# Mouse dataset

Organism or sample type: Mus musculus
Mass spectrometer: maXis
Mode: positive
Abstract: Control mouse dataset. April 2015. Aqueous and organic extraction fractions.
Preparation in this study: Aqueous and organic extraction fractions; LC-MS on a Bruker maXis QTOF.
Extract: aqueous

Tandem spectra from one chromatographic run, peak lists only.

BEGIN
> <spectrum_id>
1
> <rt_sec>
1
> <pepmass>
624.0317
393.970   3%
413.975   2%
415.970   2%
455.986   2%
475.991   2%
477.987   5%
540.004   10%
558.014   4%
622.028   100%
624.031   2%
END

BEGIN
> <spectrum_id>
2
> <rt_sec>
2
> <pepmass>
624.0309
393.971   3%
413.975   2%
415.970   2%
455.985   3%
475.992   3%
477.987   5%
540.004   12%
541.006   2%
558.014   4%
622.028   100%
624.031   3%
END

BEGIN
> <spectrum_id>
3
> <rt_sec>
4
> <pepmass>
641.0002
279.002   21%
295.180   19%
350.942   18%
420.439   18%
421.443   20%
444.835   19%
449.861   19%
472.507   22%
479.027   18%
482.986   18%
505.416   19%
519.975   20%
539.998   32%
540.972   18%
556.924   22%
558.012   18%
571.907   19%
581.643   19%
582.019   29%
582.992   19%
602.023   100%
603.017   33%
END

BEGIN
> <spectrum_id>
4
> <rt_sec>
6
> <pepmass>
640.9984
231.987   17%
248.055   18%
280.967   16%
294.756   15%
311.006   15%
313.027   15%
318.990   18%
328.059   16%
329.962   16%
407.996   16%
413.975   18%
433.450   16%
438.945   19%
452.833   15%
455.981   19%
456.878   16%
535.506   15%
561.999   18%
582.039   17%
584.014   17%
591.558   17%
602.029   100%
END

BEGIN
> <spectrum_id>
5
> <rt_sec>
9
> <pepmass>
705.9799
239.236   13%
355.107   10%
384.982   10%
392.974   12%
396.711   10%
442.019   12%
457.972   10%
462.883   10%
496.871   10%
544.009   12%
583.002   11%
602.014   24%
603.022   13%
607.900   11%
623.952   13%
644.008   100%
644.078   10%
645.014   19%
668.985   12%
685.973   11%
688.031   10%
705.985   52%
END

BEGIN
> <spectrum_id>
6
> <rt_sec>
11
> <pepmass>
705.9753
137.056   11%
256.976   12%
281.010   15%
319.952   11%
352.162   12%
355.952   15%
413.235   11%
457.981   12%
481.915   13%
489.908   14%
516.270   11%
544.018   12%
585.022   15%
602.024   19%
622.044   18%
644.007   100%
644.091   19%
645.016   19%
645.062   15%
685.978   16%
689.980   14%
705.979   62%
END

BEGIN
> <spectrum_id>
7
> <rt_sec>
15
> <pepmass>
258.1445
98.985   18%
104.107   45%
110.071   17%
114.066   4%
125.000   100%
129.099   7%
130.084   6%
135.021   4%
144.109   4%
163.087   4%
166.063   18%
176.080   4%
178.970   4%
179.106   4%
180.879   4%
184.073   55%
185.075   5%
186.071   5%
198.972   6%
199.040   6%
215.110   5%
241.117   4%
END

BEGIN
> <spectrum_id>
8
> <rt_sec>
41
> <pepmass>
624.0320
393.971   3%
455.987   2%
475.992   3%
477.987   5%
540.004   12%
558.013   4%
622.028   100%
624.030   3%
END

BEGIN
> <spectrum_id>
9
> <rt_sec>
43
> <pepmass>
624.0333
393.971   2%
475.992   3%
477.987   4%
540.005   10%
558.015   3%
622.028   100%
624.032   2%
END

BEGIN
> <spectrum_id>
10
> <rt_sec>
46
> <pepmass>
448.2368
120.077   39%
129.101   80%
136.076   37%
141.067   27%
155.080   26%
157.095   98%
159.111   100%
173.127   39%
187.105   53%
198.119   27%
201.095   26%
201.124   32%
203.101   39%
215.139   30%
217.078   34%
226.119   67%
227.117   53%
244.127   61%
245.139   29%
275.170   49%
280.174   36%
325.180   27%
END

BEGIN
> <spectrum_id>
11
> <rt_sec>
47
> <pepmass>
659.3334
126.090   100%
127.094   25%
228.132   24%
242.149   35%
243.108   27%
285.154   73%
320.157   35%
356.099   19%
356.190   45%
370.188   18%
386.204   18%
391.190   30%
455.230   27%
456.238   24%
457.230   27%
473.237   48%
474.225   20%
508.246   20%
526.260   63%
544.267   54%
545.269   31%
659.341   34%
END

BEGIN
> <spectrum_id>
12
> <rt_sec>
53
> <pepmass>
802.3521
185.088   35%
198.085   25%
213.087   42%
235.094   32%
242.147   29%
243.106   57%
308.159   26%
326.169   90%
327.127   41%
343.197   46%
442.155   53%
454.227   100%
459.188   38%
460.168   27%
477.191   62%
540.173   28%
568.265   57%
622.022   70%
669.313   54%
670.300   27%
784.336   27%
802.362   78%
END

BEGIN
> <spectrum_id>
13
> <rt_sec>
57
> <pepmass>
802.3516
183.146   35%
185.089   26%
196.064   28%
211.139   25%
213.088   59%
214.092   20%
243.105   20%
298.176   18%
308.158   21%
326.169   74%
327.127   26%
343.192   23%
344.155   18%
454.228   53%
455.232   22%
459.179   36%
477.196   33%
478.196   17%
568.273   31%
669.316   24%
670.300   18%
802.351   100%
END

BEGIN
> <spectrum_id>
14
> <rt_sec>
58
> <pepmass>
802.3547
183.147   32%
198.088   25%
213.086   53%
242.146   32%
243.106   25%
265.075   24%
308.155   21%
326.166   55%
333.097   20%
339.200   34%
344.152   24%
442.159   26%
454.227   100%
459.180   29%
477.191   66%
568.267   29%
569.263   24%
669.322   34%
670.331   20%
785.325   45%
787.350   27%
802.353   97%
END

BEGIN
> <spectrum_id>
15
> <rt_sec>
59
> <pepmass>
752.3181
120.080   20%
136.063   23%
177.087   21%
186.081   20%
189.070   20%
205.098   25%
243.105   36%
256.106   21%
279.144   57%
328.133   20%
340.169   20%
346.151   21%
362.183   21%
374.150   21%
390.177   37%
391.185   25%
402.183   22%
430.204   20%
519.213   58%
600.246   22%
734.310   20%
752.318   100%
END

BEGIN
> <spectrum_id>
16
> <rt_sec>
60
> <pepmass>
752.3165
132.076   21%
177.102   23%
186.087   29%
228.098   19%
256.101   23%
262.116   28%
279.140   25%
298.104   21%
355.116   21%
372.155   28%
390.173   37%
391.164   22%
474.191   27%
491.211   20%
502.202   20%
519.213   38%
531.213   23%
548.225   20%
559.208   21%
622.025   38%
750.312   22%
752.316   100%
END

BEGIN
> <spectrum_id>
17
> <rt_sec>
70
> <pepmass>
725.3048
120.084   21%
205.101   19%
242.115   21%
283.091   18%
315.126   18%
345.134   42%
345.158   50%
363.156   19%
364.164   18%
392.189   18%
402.165   20%
411.181   20%
464.201   26%
471.180   19%
474.199   23%
492.197   22%
513.201   22%
521.220   20%
542.220   22%
618.255   27%
707.289   19%
725.307   100%
END

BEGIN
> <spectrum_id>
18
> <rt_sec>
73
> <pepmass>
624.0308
393.969   3%
455.986   2%
475.992   3%
477.988   5%
540.005   12%
558.014   4%
622.029   100%
624.033   3%
END

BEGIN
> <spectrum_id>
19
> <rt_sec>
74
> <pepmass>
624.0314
393.970   3%
413.975   2%
415.972   3%
455.986   3%
475.992   3%
477.988   6%
540.005   12%
558.014   5%
622.028   100%
624.031   2%
END

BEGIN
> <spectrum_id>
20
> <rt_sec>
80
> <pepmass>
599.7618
136.074   100%
147.111   25%
157.097   18%
170.102   16%
175.070   26%
201.119   17%
203.066   28%
205.113   18%
215.138   19%
216.126   17%
229.114   18%
234.145   26%
235.140   23%
245.073   19%
302.098   24%
343.165   16%
348.116   49%
362.194   26%
366.133   17%
373.204   21%
433.233   17%
569.189   18%
END

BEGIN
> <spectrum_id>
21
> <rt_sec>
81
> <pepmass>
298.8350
103.057   17%
110.070   25%
113.068   15%
120.080   62%
129.102   100%
130.088   31%
139.089   20%
141.100   14%
147.113   21%
164.115   19%
167.116   20%
180.102   17%
187.145   32%
195.116   34%
222.121   19%
229.071   15%
229.151   19%
231.144   26%
240.132   16%
258.148   39%
275.256   27%
276.168   20%
END

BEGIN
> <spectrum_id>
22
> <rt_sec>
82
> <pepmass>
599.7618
130.052   17%
136.075   100%
137.080   21%
173.051   24%
216.093   15%
223.106   14%
244.134   15%
259.096   14%
300.156   14%
302.091   17%
312.099   10%
316.110   13%
343.160   13%
346.166   12%
348.124   22%
349.120   12%
373.131   12%
374.685   10%
433.235   20%
435.209   11%
437.383   12%
529.280   11%
END

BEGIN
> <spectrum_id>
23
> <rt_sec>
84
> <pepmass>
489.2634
110.073   20%
118.088   33%
139.049   29%
143.119   26%
145.062   35%
171.109   64%
175.107   100%
175.992   20%
187.105   36%
202.081   40%
213.088   20%
231.105   30%
232.127   45%
259.103   58%
301.150   24%
319.161   30%
354.185   28%
358.170   28%
359.170   26%
372.186   30%
376.182   40%
489.265   23%
END

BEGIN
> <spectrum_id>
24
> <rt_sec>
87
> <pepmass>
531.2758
110.070   27%
129.101   36%
142.122   38%
143.116   51%
167.089   24%
171.074   61%
171.105   24%
173.091   94%
185.091   29%
187.142   100%
226.114   22%
229.154   22%
245.075   20%
254.146   40%
260.120   22%
279.131   54%
296.161   24%
315.165   18%
341.173   23%
357.110   25%
387.145   22%
389.168   24%
END

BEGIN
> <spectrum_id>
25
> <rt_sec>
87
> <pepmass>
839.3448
118.086   17%
207.109   37%
235.104   18%
243.105   34%
274.104   23%
292.137   18%
349.148   19%
372.154   34%
384.151   19%
429.171   21%
477.211   38%
478.201   21%
516.196   22%
571.199   22%
579.912   17%
605.260   28%
606.250   40%
607.233   20%
622.025   18%
659.977   26%
750.310   19%
839.350   100%
END

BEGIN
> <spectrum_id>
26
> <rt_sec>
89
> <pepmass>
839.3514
177.090   29%
207.112   24%
235.106   21%
243.102   25%
243.140   18%
260.135   19%
363.138   20%
366.168   35%
372.149   22%
427.808   22%
441.011   18%
442.168   23%
460.186   20%
561.218   35%
587.226   23%
605.247   19%
606.241   23%
646.262   22%
733.299   37%
775.327   23%
821.360   20%
839.339   100%
END

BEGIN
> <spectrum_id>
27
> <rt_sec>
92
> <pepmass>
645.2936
183.147   11%
184.109   12%
185.090   58%
196.061   29%
213.084   100%
216.095   14%
248.158   36%
266.146   13%
291.127   17%
326.175   18%
327.123   17%
346.131   12%
359.194   15%
377.209   19%
442.156   11%
460.157   13%
473.702   13%
568.269   14%
571.206   13%
587.782   11%
621.262   19%
636.788   13%
END

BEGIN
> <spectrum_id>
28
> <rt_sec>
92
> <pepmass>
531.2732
126.130   21%
129.067   23%
129.098   42%
143.116   23%
167.086   21%
171.076   34%
171.109   28%
173.091   100%
175.118   24%
183.111   22%
185.131   25%
187.144   77%
254.143   29%
255.150   35%
260.124   26%
272.132   24%
279.135   23%
315.161   22%
339.135   22%
341.173   25%
403.786   22%
431.414   22%
END

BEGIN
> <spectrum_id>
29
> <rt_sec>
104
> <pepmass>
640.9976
131.127   33%
166.102   34%
200.140   33%
213.084   32%
215.138   36%
239.014   35%
278.102   33%
291.136   46%
325.900   36%
327.139   40%
331.196   35%
373.969   35%
381.049   33%
431.745   35%
451.086   39%
526.559   33%
567.182   37%
568.184   36%
599.958   35%
602.016   100%
603.011   35%
629.218   36%
END

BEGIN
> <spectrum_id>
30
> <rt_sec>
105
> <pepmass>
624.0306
393.969   3%
415.972   2%
455.986   3%
475.992   3%
477.989   4%
540.004   13%
558.015   4%
622.028   100%
624.030   2%
END

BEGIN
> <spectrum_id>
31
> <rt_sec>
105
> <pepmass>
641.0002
129.063   29%
146.118   23%
147.079   24%
228.129   20%
245.130   20%
245.944   21%
269.004   21%
311.132   21%
335.717   25%
421.934   20%
457.738   21%
500.658   21%
501.075   26%
519.985   20%
536.160   21%
542.163   20%
545.073   20%
553.740   27%
602.014   100%
602.764   26%
603.003   22%
631.266   22%
END

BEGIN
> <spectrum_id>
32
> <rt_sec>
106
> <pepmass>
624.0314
393.971   3%
415.971   2%
455.986   2%
475.993   3%
477.987   5%
540.005   12%
558.014   4%
622.028   100%
END

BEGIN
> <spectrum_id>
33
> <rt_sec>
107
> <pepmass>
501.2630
147.068   41%
157.095   56%
158.091   59%
170.060   52%
170.097   53%
172.114   54%
175.117   100%
183.150   51%
185.093   48%
187.141   48%
197.107   67%
200.098   63%
200.135   46%
215.103   42%
215.141   58%
216.097   58%
245.068   52%
302.166   70%
303.168   42%
319.668   48%
358.698   41%
363.812   41%
END

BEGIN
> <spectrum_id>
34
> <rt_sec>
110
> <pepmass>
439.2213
110.070   100%
143.118   41%
154.051   12%
156.081   16%
162.105   14%
199.109   24%
215.137   68%
221.100   41%
227.101   32%
233.104   15%
235.112   13%
239.112   15%
249.095   23%
267.107   20%
334.185   14%
352.199   16%
354.168   21%
354.670   15%
356.142   27%
378.142   25%
396.150   26%
424.140   33%
END

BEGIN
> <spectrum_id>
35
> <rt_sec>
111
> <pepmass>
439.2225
110.072   88%
126.058   26%
141.100   22%
143.117   71%
162.103   24%
169.096   24%
171.111   21%
190.098   26%
194.086   21%
199.108   100%
215.138   96%
216.143   21%
221.100   57%
227.103   74%
249.099   41%
267.107   46%
352.196   27%
354.167   40%
356.143   60%
357.143   20%
396.151   39%
424.143   41%
END

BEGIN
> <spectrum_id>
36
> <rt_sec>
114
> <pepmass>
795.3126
120.079   18%
130.080   15%
227.104   34%
284.125   15%
343.169   16%
371.156   28%
399.154   23%
400.291   14%
463.191   14%
476.198   51%
477.193   16%
546.201   16%
546.233   17%
603.223   15%
604.253   14%
690.277   26%
691.238   14%
705.977   26%
711.916   25%
759.260   16%
777.312   14%
795.314   100%
END

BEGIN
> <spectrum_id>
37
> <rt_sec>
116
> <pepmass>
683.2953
171.074   8%
175.119   6%
198.086   5%
212.102   5%
230.111   6%
244.146   5%
253.113   12%
329.138   6%
358.137   6%
374.157   5%
379.157   7%
413.173   8%
482.196   5%
500.206   5%
518.226   7%
539.941   6%
540.003   8%
622.026   100%
623.025   21%
624.040   10%
665.286   5%
683.302   10%
END

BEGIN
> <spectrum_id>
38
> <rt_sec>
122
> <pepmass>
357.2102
110.070   16%
121.067   15%
129.101   20%
130.085   15%
143.115   10%
147.113   39%
157.097   30%
159.112   100%
169.133   13%
175.119   15%
182.125   16%
185.089   17%
187.110   17%
196.139   18%
197.129   14%
213.155   15%
226.116   14%
226.159   14%
239.149   14%
244.164   66%
245.164   13%
306.109   10%
END

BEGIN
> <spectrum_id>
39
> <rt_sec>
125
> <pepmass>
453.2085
115.088   24%
120.080   48%
151.052   18%
159.071   23%
159.119   25%
169.130   22%
175.122   23%
177.100   100%
178.107   19%
188.891   18%
212.135   25%
213.098   17%
221.126   17%
222.801   18%
227.070   26%
244.083   21%
255.143   23%
276.134   18%
288.079   24%
304.158   44%
359.118   22%
404.679   19%
END

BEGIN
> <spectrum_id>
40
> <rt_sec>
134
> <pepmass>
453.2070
102.057   18%
110.073   16%
120.081   100%
136.073   20%
140.084   19%
141.066   16%
147.110   16%
159.079   17%
159.108   15%
170.045   17%
175.121   18%
177.101   67%
178.103   20%
205.097   20%
237.133   16%
244.090   40%
255.143   53%
267.106   18%
272.171   26%
288.079   21%
343.204   55%
344.213   18%
END

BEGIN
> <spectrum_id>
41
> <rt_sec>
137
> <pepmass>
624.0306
393.967   3%
475.992   2%
477.987   4%
540.004   11%
558.014   3%
622.028   100%
624.031   2%
END

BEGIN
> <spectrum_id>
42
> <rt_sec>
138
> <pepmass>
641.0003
155.083   64%
183.111   50%
185.092   39%
200.133   42%
214.095   49%
239.110   39%
265.011   45%
313.191   39%
328.150   40%
333.998   40%
395.076   40%
439.750   41%
442.091   42%
450.060   53%
459.384   53%
468.222   40%
491.558   42%
540.210   42%
541.995   46%
548.568   55%
602.025   100%
610.730   45%
END

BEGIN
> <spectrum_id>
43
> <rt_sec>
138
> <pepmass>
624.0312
393.969   3%
455.986   2%
475.992   3%
477.988   6%
540.005   12%
558.014   4%
622.028   100%
624.033   3%
END

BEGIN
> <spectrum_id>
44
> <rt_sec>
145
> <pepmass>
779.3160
199.105   28%
227.100   38%
234.104   31%
254.158   20%
284.122   31%
320.123   39%
327.153   19%
355.161   33%
363.153   19%
417.173   17%
424.186   18%
460.201   100%
461.199   30%
462.221   19%
527.211   23%
528.204   18%
575.231   19%
646.269   24%
674.276   70%
675.279   22%
721.298   32%
779.320   60%
END

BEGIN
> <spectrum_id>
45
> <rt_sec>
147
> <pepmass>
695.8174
129.102   39%
136.079   15%
171.077   17%
183.150   36%
185.090   24%
189.082   16%
195.075   17%
196.064   15%
213.084   100%
215.136   16%
216.094   18%
221.121   18%
230.148   32%
242.147   21%
248.162   42%
326.168   25%
349.209   21%
352.163   16%
460.165   16%
606.237   15%
638.297   15%
687.300   24%
END

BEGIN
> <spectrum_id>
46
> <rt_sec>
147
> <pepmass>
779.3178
120.078   29%
129.101   22%
199.107   22%
205.098   22%
227.101   43%
284.120   52%
301.146   21%
320.122   26%
327.164   24%
355.160   37%
417.182   40%
460.201   100%
461.203   27%
528.219   29%
546.223   32%
575.241   21%
603.242   25%
674.272   98%
675.270   59%
734.301   21%
776.434   23%
779.313   88%
END

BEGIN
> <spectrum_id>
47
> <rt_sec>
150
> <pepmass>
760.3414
129.102   66%
185.092   79%
196.060   35%
210.130   29%
213.085   87%
226.078   36%
230.152   35%
231.154   28%
245.074   26%
249.103   39%
326.168   67%
355.163   28%
377.207   36%
443.184   31%
450.195   29%
454.233   27%
622.039   33%
654.808   30%
677.976   29%
751.316   30%
757.426   30%
760.335   100%
END

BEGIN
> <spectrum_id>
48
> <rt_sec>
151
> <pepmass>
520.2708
101.074   26%
102.069   23%
110.070   49%
120.077   26%
129.101   100%
141.105   22%
156.076   22%
168.068   25%
187.107   22%
200.141   24%
207.113   41%
211.111   24%
216.103   23%
217.081   22%
225.112   23%
242.073   28%
258.145   35%
259.156   26%
296.080   30%
314.123   25%
332.126   22%
393.152   22%
END

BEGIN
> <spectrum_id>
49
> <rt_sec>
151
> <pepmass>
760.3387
125.077   13%
129.102   56%
183.148   22%
185.092   63%
196.059   21%
211.147   13%
213.087   100%
214.088   13%
230.149   32%
249.108   43%
308.159   13%
326.169   60%
328.179   12%
377.199   43%
454.228   30%
460.236   13%
478.249   20%
568.273   12%
607.292   13%
736.333   16%
752.320   14%
760.340   98%
END

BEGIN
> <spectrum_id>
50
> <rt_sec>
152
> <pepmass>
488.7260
110.072   6%
120.080   100%
121.083   10%
129.066   9%
129.098   7%
140.081   9%
155.080   7%
173.053   7%
175.119   19%
177.101   27%
178.102   7%
191.117   11%
205.096   6%
212.138   8%
255.144   42%
272.169   19%
276.135   22%
288.084   15%
326.180   8%
343.207   38%
458.236   20%
459.235   12%
END

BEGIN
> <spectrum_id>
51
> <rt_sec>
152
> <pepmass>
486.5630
120.081   100%
121.084   9%
129.067   7%
140.082   5%
158.092   7%
173.057   5%
175.118   18%
177.101   18%
191.117   11%
205.096   9%
219.112   5%
231.059   5%
244.092   7%
255.144   33%
272.171   16%
276.133   16%
288.080   12%
343.206   32%
344.209   8%
359.117   7%
458.234   17%
459.240   5%
END

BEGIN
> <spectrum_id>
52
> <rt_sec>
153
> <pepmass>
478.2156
110.071   100%
120.081   34%
129.101   73%
130.104   30%
136.073   37%
155.078   30%
157.096   60%
169.097   45%
169.130   33%
173.126   44%
187.104   37%
201.119   37%
202.082   28%
230.074   39%
240.135   49%
247.114   49%
248.110   32%
267.110   30%
279.132   71%
292.145   45%
375.180   35%
378.182   32%
END

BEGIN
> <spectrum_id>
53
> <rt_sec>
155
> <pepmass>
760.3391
125.070   12%
129.102   77%
171.074   11%
183.147   18%
185.092   79%
196.060   24%
213.086   85%
230.148   29%
243.107   15%
249.106   31%
298.174   13%
308.157   11%
326.168   46%
339.199   16%
377.201   39%
454.228   33%
478.249   12%
687.316   13%
702.820   14%
751.337   11%
751.828   12%
760.338   100%
END

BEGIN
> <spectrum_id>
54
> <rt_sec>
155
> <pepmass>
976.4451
157.099   3%
169.094   4%
175.116   4%
214.072   3%
255.143   5%
272.172   4%
343.210   12%
344.217   7%
353.262   3%
388.189   4%
434.101   3%
458.240   12%
459.246   3%
517.420   4%
559.026   3%
589.261   4%
701.322   3%
703.756   4%
706.324   3%
791.185   3%
974.483   3%
976.442   100%
END

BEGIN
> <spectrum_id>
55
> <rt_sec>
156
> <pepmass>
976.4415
120.080   6%
175.120   7%
231.145   4%
243.013   4%
255.139   7%
272.169   8%
293.153   4%
342.133   5%
343.205   14%
344.218   5%
348.079   4%
385.131   4%
458.236   14%
514.238   4%
519.238   4%
525.651   5%
553.010   4%
676.647   4%
792.338   4%
824.060   4%
973.483   4%
976.445   100%
END

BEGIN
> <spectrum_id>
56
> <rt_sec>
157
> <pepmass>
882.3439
120.080   11%
199.109   11%
227.103   30%
235.109   14%
270.101   10%
284.125   12%
371.148   12%
399.139   12%
407.151   31%
458.187   34%
476.197   100%
477.202   32%
478.213   9%
505.208   11%
591.229   10%
605.264   9%
633.249   22%
634.242   14%
690.279   17%
691.268   13%
777.292   27%
882.343   91%
END

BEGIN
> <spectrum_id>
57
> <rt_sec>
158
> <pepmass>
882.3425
199.102   19%
207.112   15%
227.100   18%
235.108   14%
342.136   10%
361.141   8%
371.151   20%
390.140   8%
407.157   18%
440.181   9%
476.196   100%
477.199   31%
504.206   10%
543.205   8%
591.235   8%
633.246   12%
634.254   10%
649.262   11%
759.288   10%
777.298   14%
778.301   11%
882.342   90%
END

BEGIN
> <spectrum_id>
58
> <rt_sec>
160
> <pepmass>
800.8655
133.063   17%
169.097   22%
183.109   30%
184.107   15%
201.122   97%
202.122   17%
211.106   21%
229.115   96%
230.115   24%
272.172   15%
301.148   100%
302.146   25%
310.175   35%
312.119   15%
328.185   29%
329.179   21%
330.165   15%
358.159   16%
457.221   15%
643.316   19%
657.293   18%
678.232   22%
END

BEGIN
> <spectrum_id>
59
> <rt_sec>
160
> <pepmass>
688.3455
102.054   22%
130.054   26%
147.076   22%
147.113   27%
155.082   24%
185.090   23%
201.119   24%
213.087   26%
216.094   27%
217.078   48%
218.145   28%
230.085   25%
245.077   32%
261.123   24%
326.167   40%
358.120   40%
471.204   47%
539.991   25%
568.277   23%
622.019   28%
679.776   28%
688.344   100%
END

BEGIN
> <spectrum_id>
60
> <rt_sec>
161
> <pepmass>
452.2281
119.049   16%
129.102   52%
136.075   100%
140.079   12%
147.042   13%
157.058   12%
158.059   12%
158.090   12%
169.097   15%
171.081   12%
173.089   16%
175.118   37%
186.120   15%
207.112   14%
216.094   17%
233.094   22%
244.094   21%
255.144   20%
272.172   31%
273.166   13%
371.239   11%
439.251   14%
END
